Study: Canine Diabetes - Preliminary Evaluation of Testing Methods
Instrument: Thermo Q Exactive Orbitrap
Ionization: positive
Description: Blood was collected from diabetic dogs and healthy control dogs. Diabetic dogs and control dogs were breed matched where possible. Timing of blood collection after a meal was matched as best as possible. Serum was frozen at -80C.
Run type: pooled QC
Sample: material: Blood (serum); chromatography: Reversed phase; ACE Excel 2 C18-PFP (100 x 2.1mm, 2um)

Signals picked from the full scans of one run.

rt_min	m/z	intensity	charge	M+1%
3.15	153.052	4.9e5	-	-
3.29	162.058	6.4e5	1	12
3.29	145.031	3.5e5	-	-
3.30	233.149	2.5e5	-	-
3.32	118.942	1.1e6	-	-
3.32	171.074	7.3e5	-	-
3.32	182.337	2.5e5	-	-
3.32	105.003	2.4e5	-	-
3.32	83.060	1.1e6	-	-
3.32	107.049	4.2e5	-	-
3.32	385.135	2.7e5	1	21
3.33	142.095	4.1e5	-	-
3.33	119.049	9.1e5	1	8
3.33	147.044	8.9e5	1	10
3.33	266.033	8.4e5	1	11
3.33	363.154	8.0e5	1	24
3.33	220.036	6.4e5	-	-
3.33	210.083	4.5e5	-	-
3.34	260.160	3.4e5	-	-
3.35	186.980	2.5e5	-	-
3.37	166.986	3.1e5	-	-
3.37	168.063	3.3e5	-	-
3.37	160.097	2.8e5	-	-
3.38	140.068	1.2e6	1	6
3.40	160.108	6.8e5	-	-
3.41	146.081	4.0e5	-	-
3.55	263.105	3.0e5	1	12
3.56	282.119	1.5e6	1	13
3.57	122.556	3.6e5	-	-
3.59	92.536	3.7e5	-	-
3.59	153.583	4.6e5	2	14
3.59	235.048	4.3e5	1	9
3.59	277.149	4.0e5	1	22
3.60	309.098	1.5e6	1	15
3.60	230.069	6.6e5	-	-
3.60	248.080	4.7e5	-	-
3.60	164.128	3.8e5	-	-
3.60	253.138	8.4e5	1	10
3.60	233.132	5.0e5	1	11
3.60	263.093	4.7e5	1	16
3.60	70.073	4.2e5	-	-
3.60	246.042	3.3e5	1	12
3.60	249.074	3.3e5	-	-
3.60	122.117	3.2e5	-	-
3.60	262.085	2.8e5	-	-
3.60	133.571	7.3e5	-	-
3.60	145.079	3.2e5	-	-
3.60	124.566	3.1e5	-	-
3.61	88.023	6.4e5	-	-
3.61	173.065	3.4e5	-	-
3.62	221.059	3.4e5	-	-
3.62	203.020	2.8e5	-	-
3.63	195.060	4.8e5	-	-
3.63	111.048	3.6e5	-	-
3.64	113.551	2.5e5	-	-
3.64	169.047	2.7e5	-	-
3.72	129.055	7.1e5	-	-
3.76	144.065	2.7e5	-	-
3.78	221.092	3.0e5	-	-
3.92	139.963	2.9e5	-	-
4.00	176.074	2.4e5	-	-
4.03	141.052	8.4e5	1	6
4.03	119.070	3.1e5	-	-
4.03	120.039	3.0e5	-	-
4.04	148.097	3.7e5	-	-
4.07	153.052	4.0e5	-	-
4.17	262.037	3.3e5	-	-
4.19	99.044	7.5e5	-	-
4.22	173.078	1.3e6	1	7
4.22	151.096	4.9e5	-	-
4.32	145.049	3.9e5	1	8
4.34	162.007	3.0e5	-	-
4.35	203.138	3.9e5	-	-
4.38	177.102	5.6e5	1	12
4.38	136.953	9.2e5	-	-
4.50	126.998	4.0e5	-	-
4.65	124.526	2.8e5	-	-
4.65	115.039	1.0e6	-	-
4.68	226.104	4.6e5	-	-
4.68	85.028	4.0e5	-	-
4.77	116.966	6.9e5	-	-
4.78	166.986	3.0e5	-	-
4.81	144.065	2.6e5	-	-
4.85	140.068	1.1e6	-	-
4.86	175.047	9.9e5	1	8
4.94	122.057	1.1e6	-	-
5.01	160.096	2.8e5	1	6
5.03	84.960	1.4e6	-	-
5.10	99.003	3.3e5	-	-
5.20	189.123	5.5e5	-	-
5.21	175.047	2.0e6	1	7
5.28	148.976	1.3e6	-	-
5.28	130.965	8.8e5	-	-
5.28	105.003	2.6e5	-	-
5.28	120.981	1.3e6	-	-
5.42	83.022	4.3e5	-	-
5.44	184.060	3.3e5	1	9
5.60	152.070	4.9e5	-	-
5.61	128.019	4.5e5	1	13
5.73	129.044	2.5e5	-	-
